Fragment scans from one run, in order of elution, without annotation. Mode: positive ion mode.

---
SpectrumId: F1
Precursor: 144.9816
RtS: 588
peak_list:
  144.979: 10000
  121.965: 4973
  131.965: 3818
  88.076: 1648
  122.964: 1566

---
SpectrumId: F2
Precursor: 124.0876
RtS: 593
peak_list:
  124.088: 10000
  123.102: 391
  123.389: 306
  124.493: 213

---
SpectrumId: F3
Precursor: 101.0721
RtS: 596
peak_list:
  101.072: 10000
  100.111: 764
  101.106: 599
  101.494: 517

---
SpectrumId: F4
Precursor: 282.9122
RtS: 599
peak_list:
  259.893: 10000
  241.875: 2744
  208.886: 1549
  232.879: 1510
  210.893: 1333
  207.871: 1294
  257.896: 1274
  260.888: 1216
  265.151: 1216
  156.888: 1196
  276.872: 1196
  169.100: 1177
  175.908: 1137
  236.877: 1137
  199.001: 1118
  224.879: 1118
  266.908: 1118
  172.857: 1098
  261.941: 1098
  199.878: 922
  247.890: 922
  230.903: 843

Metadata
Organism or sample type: Staphylococcus epidermidis
Acquired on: maXis
Preparation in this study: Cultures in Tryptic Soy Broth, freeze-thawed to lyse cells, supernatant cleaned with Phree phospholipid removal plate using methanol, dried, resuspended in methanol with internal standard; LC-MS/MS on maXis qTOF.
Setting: healthy human skin isolate
Medium: Tryptic Soy Broth
Material: bacterial culture supernatant extract
Extract: methanol
Title: Staphylococcus healthy skin isolates
